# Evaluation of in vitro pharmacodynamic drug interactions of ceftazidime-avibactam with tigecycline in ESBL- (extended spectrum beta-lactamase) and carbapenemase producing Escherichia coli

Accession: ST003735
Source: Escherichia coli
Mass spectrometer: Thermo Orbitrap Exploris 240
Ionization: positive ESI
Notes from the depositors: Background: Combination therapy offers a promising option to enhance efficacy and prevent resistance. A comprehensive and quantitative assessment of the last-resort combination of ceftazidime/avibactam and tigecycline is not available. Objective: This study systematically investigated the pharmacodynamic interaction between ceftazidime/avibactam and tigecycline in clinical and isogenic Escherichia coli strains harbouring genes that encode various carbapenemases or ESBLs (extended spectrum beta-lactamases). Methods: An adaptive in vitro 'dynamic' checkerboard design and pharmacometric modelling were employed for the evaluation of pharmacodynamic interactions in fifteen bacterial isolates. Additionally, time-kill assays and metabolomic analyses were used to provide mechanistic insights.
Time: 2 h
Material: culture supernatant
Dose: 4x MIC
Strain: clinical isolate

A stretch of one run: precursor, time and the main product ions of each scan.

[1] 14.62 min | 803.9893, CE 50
• (86.0601 1.000)
• (109.1461 0.506)
• (215.1401 0.629)

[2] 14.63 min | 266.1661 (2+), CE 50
• (60.0556 0.101)
• (67.0540 0.042)
• (69.0701 0.087)
• (70.0650 0.562)
• (71.0491 0.043)
• (72.0806 0.059)
• (84.0806 1.000)
• (86.0965 0.075)
• (98.0603 0.051)
• (110.0712 0.145)
• (112.0870 0.151)
• (129.1025 0.147)
• (130.0863 0.109)
• (145.4874 0.030)
• (157.1086 0.102)
• (157.5250 0.032)
• (174.1350 0.045)
• (203.4440 0.030)
• (211.8828 0.034)
• (225.1714 0.111)
• (228.4176 0.289)
• (242.1975 0.062)
• (249.1342 0.051)
• (270.1901 0.048)
• (278.3515 0.037)
• (313.2350 0.046)
• (337.6575 0.030)
• (385.2133 0.034)

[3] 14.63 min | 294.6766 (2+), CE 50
• (63.3045 0.110)
• (69.2781 0.083)
• (70.0650 0.148)
• (84.0807 1.000)
• (86.0966 0.235)
• (198.3529 0.091)
• (228.4174 0.744)

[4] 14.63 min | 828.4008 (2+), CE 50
• (171.0770 0.442)
• (199.8504 0.209)
• (202.1823 0.178)
• (215.4435 0.188)
• (228.3977 0.333)
• (228.4285 1.000)
• (228.7600 0.183)
• (257.9334 0.183)
• (259.1358 0.174)
• (388.2194 0.242)
• (1240.5668 0.358)

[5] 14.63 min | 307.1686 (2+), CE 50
• (70.0652 0.506)
• (72.0808 0.386)
• (84.0809 1.000)
• (90.6189 0.342)
• (92.8999 0.339)
• (110.0715 0.834)
• (146.0009 0.326)
• (151.3663 0.345)
• (210.4074 0.347)
• (228.4053 0.648)
• (228.4336 0.647)
• (228.4476 0.383)
• (278.2914 0.358)
• (401.1101 0.357)
• (433.1821 0.332)

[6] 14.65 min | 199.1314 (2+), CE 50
• (70.0286 0.139)
• (70.0649 0.127)
• (72.0808 0.077)
• (74.0963 0.093)
• (82.0646 0.115)
• (84.0807 1.000)
• (86.0967 0.244)
• (94.7831 0.073)
• (110.0714 0.494)
• (113.7849 0.075)
• (116.0341 0.173)
• (126.0910 0.071)
• (156.0771 0.281)
• (228.3967 0.118)
• (228.4247 0.235)

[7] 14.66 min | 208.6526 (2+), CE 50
• (50.5376 0.073)
• (57.9339 0.070)
• (60.0445 0.140)
• (70.0650 1.000)
• (84.0445 0.207)
• (84.0806 0.619)
• (85.0844 0.084)
• (86.0968 0.112)
• (112.0866 0.088)
• (138.1268 0.074)
• (228.4230 0.552)
• (255.0207 0.078)
• (273.4592 0.095)
• (353.0541 0.081)
• (405.4226 0.077)

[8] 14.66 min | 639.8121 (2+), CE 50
• (139.5960 0.179)
• (143.0817 0.302)
• (149.7827 0.160)
• (153.5724 0.174)
• (175.1184 0.196)
• (228.4101 1.000)
• (391.2292 0.166)
• (582.3010 0.604)
• (639.8114 0.933)
• (683.3333 0.261)
• (950.4724 0.201)
• (1195.2448 0.203)
• (1201.8108 0.196)

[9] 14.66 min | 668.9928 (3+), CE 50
• (152.3465 0.172)
• (228.3982 0.352)
• (228.4288 1.000)
• (251.5218 0.146)
• (319.8284 0.152)
• (345.3981 0.147)
• (395.4438 0.149)
• (647.6634 0.434)
• (647.9970 0.687)
• (1060.6177 0.163)

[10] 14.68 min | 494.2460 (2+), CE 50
• (110.0707 0.105)
• (129.1024 0.393)
• (145.0614 0.142)
• (158.0086 0.095)
• (173.0555 0.218)
• (228.4172 1.000)
• (331.2092 0.272)
• (372.7061 0.135)
• (446.2350 0.224)
• (631.3565 0.117)
• (744.3995 0.135)

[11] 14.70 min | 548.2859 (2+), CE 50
• (125.9726 0.163)
• (126.2499 0.183)
• (127.0880 0.194)
• (155.1782 0.149)
• (184.9436 0.175)
• (228.4001 0.678)
• (228.4322 1.000)
• (449.8925 0.158)
• (872.6664 0.231)

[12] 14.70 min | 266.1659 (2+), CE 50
• (60.0557 0.083)
• (67.0541 0.074)
• (69.0698 0.084)
• (70.0651 0.554)
• (70.4444 0.034)
• (72.0807 0.046)
• (84.0806 1.000)
• (86.0964 0.112)
• (88.0393 0.043)
• (110.0711 0.241)
• (112.0868 0.164)
• (129.1021 0.161)
• (130.0861 0.137)
• (157.1079 0.084)
• (174.1349 0.056)
• (183.1490 0.055)
• (187.0060 0.039)
• (205.2856 0.044)
• (225.1712 0.081)
• (228.4053 0.078)
• (228.4302 0.054)
• (231.1204 0.037)
• (249.1364 0.051)
• (270.1942 0.037)

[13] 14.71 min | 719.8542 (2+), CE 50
• (175.1189 0.140)
• (216.9171 0.135)
• (228.4229 0.522)
• (304.9282 0.127)
• (541.2445 0.162)
• (626.2947 0.169)
• (634.8034 0.383)
• (646.5380 0.165)
• (719.8545 1.000)

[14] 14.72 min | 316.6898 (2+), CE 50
• (67.0137 0.041)
• (67.0541 0.037)
• (70.0652 0.173)
• (71.5258 0.038)
• (72.0807 0.055)
• (74.0601 0.145)
• (75.6973 0.040)
• (84.0441 0.055)
• (84.0806 1.000)
• (85.0645 0.053)
• (85.0840 0.053)
• (86.0965 0.190)
• (98.5710 0.044)
• (112.0876 0.051)
• (129.1024 0.116)
• (129.9150 0.043)
• (130.0860 0.187)
• (138.0662 0.059)
• (164.0714 0.042)
• (197.1025 0.073)
• (221.7857 0.056)
• (223.1185 0.043)
• (228.4116 0.310)
• (241.1297 0.173)
• (258.1558 0.107)
• (397.3297 0.043)
• (486.2738 0.048)

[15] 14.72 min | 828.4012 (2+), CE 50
• (171.0765 0.544)
• (228.3953 0.235)
• (228.4273 1.000)
• (241.8789 0.089)
• (242.1130 0.083)
• (300.1189 0.173)
• (388.2202 0.312)
• (828.3952 0.115)
• (1240.5864 0.323)
• (1268.5981 0.114)

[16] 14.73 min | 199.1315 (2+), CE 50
• (51.8013 0.095)
• (56.2254 0.085)
• (63.9596 0.093)
• (69.0698 0.138)
• (70.0291 0.121)
• (70.0650 0.131)
• (72.0808 0.198)
• (82.3713 0.093)
• (84.0807 1.000)
• (86.0963 0.533)
• (86.3831 0.105)
• (95.8293 0.094)
• (104.5837 0.099)
• (110.0709 0.556)
• (116.0348 0.109)
• (156.0765 0.293)
• (223.0296 0.085)
• (228.3992 0.429)
• (228.4317 0.783)
• (232.4029 0.082)
• (245.7616 0.089)
• (356.3033 0.113)

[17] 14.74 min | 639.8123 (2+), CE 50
• (183.4496 0.122)
• (191.4913 0.104)
• (211.9991 0.109)
• (228.4182 1.000)
• (582.3049 0.203)
• (950.4728 0.173)

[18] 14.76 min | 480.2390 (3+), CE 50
• (158.6029 0.081)
• (171.0776 0.102)
• (195.2642 0.095)
• (228.3943 0.115)
• (228.4248 1.000)
• (501.2445 0.295)
• (549.7695 0.092)
• (578.2776 0.101)
• (1057.8503 0.093)

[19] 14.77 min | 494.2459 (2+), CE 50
• (129.1028 0.515)
• (145.0610 0.212)
• (158.0934 0.187)
• (173.0566 0.250)
• (175.1198 0.242)
• (203.2045 0.157)
• (228.3981 0.533)
• (228.4309 1.000)
• (240.0820 0.172)
• (259.5553 0.164)
• (331.2087 0.199)
• (372.7057 0.366)
• (446.2356 0.257)
• (487.9818 0.160)
• (744.3951 0.169)

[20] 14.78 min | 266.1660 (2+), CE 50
• (60.0555 0.071)
• (60.3771 0.055)
• (62.1320 0.045)
• (69.0700 0.098)
• (70.0650 0.469)
• (84.0807 1.000)
• (86.0963 0.083)
• (90.4428 0.055)
• (102.0722 0.045)
• (110.0711 0.326)
• (112.0870 0.167)
• (113.3930 0.044)
• (125.8824 0.059)
• (129.1022 0.160)
• (130.0865 0.132)
• (147.1133 0.056)
• (157.1079 0.048)
• (161.6041 0.043)
• (174.1343 0.064)
• (183.1483 0.053)
• (225.1725 0.117)
• (228.4021 0.086)
• (228.4308 0.084)
• (231.1235 0.081)
• (249.1353 0.065)

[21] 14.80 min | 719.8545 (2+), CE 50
• (152.0811 0.090)
• (162.7970 0.067)
• (171.0766 0.357)
• (175.1188 0.099)
• (228.4013 0.434)
• (228.4339 0.418)
• (351.6885 0.082)
• (361.6114 0.068)
• (541.2568 0.175)
• (626.2913 0.142)
• (634.7993 0.323)
• (648.3504 0.067)
• (719.8566 1.000)
• (984.4399 0.150)

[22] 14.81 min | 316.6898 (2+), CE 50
• (69.0698 0.038)
• (70.0285 0.043)
• (70.0649 0.250)
• (71.1853 0.031)
• (71.4246 0.028)
• (72.0806 0.064)
• (74.0600 0.188)
• (84.0445 0.044)
• (84.0807 1.000)
• (86.0963 0.211)
• (91.0750 0.028)
• (112.0870 0.075)
• (115.0867 0.059)
• (129.1021 0.164)
• (130.0862 0.186)
• (138.0663 0.056)
• (147.1130 0.094)
• (155.0820 0.044)
• (197.1036 0.054)
• (223.1194 0.063)
• (225.1722 0.039)
• (228.4108 0.099)
• (241.1297 0.250)
• (251.4704 0.039)
• (258.1569 0.100)
• (352.0873 0.028)
• (414.2817 0.065)
• (486.2655 0.059)

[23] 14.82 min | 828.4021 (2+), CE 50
• (155.6216 0.182)
• (161.7867 0.168)
• (171.0765 0.809)
• (228.4247 1.000)
• (300.1187 0.270)
• (309.2639 0.191)
• (374.3332 0.174)
• (388.2201 0.708)
• (807.5529 0.203)
• (1240.5984 0.526)

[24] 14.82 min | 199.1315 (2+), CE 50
• (51.3911 0.071)
• (69.0697 0.086)
• (70.0650 0.099)
• (72.0806 0.121)
• (84.0806 1.000)
• (86.0963 0.725)
• (110.0709 0.369)
• (156.0766 0.085)
• (228.4062 0.136)
• (249.1357 0.079)
• (393.9401 0.076)

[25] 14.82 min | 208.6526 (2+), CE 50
• (50.9189 0.038)
• (56.0495 0.083)
• (60.0557 0.043)
• (67.0542 0.070)
• (69.0698 0.067)
• (70.0650 0.453)
• (84.0447 0.096)
• (84.0807 1.000)
• (86.0966 0.166)
• (94.7629 0.043)
• (100.2726 0.045)
• (112.0869 0.051)
• (125.0708 0.042)
• (149.7166 0.048)
• (175.1190 0.129)
• (181.0970 0.094)
• (184.0591 0.044)
• (189.4396 0.043)
• (200.6844 0.041)
• (228.4013 0.296)
• (228.4338 0.308)
• (288.2034 0.080)
• (387.3042 0.043)

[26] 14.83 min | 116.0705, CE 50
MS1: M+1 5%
• (70.0650 1.000)
• (116.0705 0.230)

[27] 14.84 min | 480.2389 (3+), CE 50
• (171.0770 0.985)
• (175.1193 0.527)
• (204.1005 0.392)
• (228.4065 0.996)
• (501.2379 1.000)
• (549.7673 0.740)
• (578.2827 0.706)
• (634.8008 0.999)
• (1223.7006 0.425)

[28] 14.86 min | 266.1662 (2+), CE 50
• (58.2705 0.070)
• (60.0557 0.071)
• (70.0652 0.285)
• (72.0808 0.089)
• (84.0807 1.000)
• (110.0713 0.396)
• (126.0777 0.060)
• (129.1023 0.094)
• (228.4174 0.852)
• (231.1245 0.073)
• (249.1342 0.121)
• (279.3952 0.074)
• (290.1463 0.079)
• (439.2285 0.072)
• (488.8510 0.075)

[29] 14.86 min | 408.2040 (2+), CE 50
• (127.0867 0.057)
• (228.4174 1.000)
• (255.1070 0.062)
• (310.3611 0.053)
• (444.1842 0.070)
• (488.7343 0.054)
• (681.5306 0.056)
• (756.2806 0.054)

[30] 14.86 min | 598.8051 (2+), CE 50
• (136.0440 0.266)
• (228.4086 1.000)
• (245.8028 0.229)
• (390.3939 0.254)
• (413.1142 0.304)
• (598.8082 0.292)
• (649.7750 0.272)
• (772.0014 0.214)
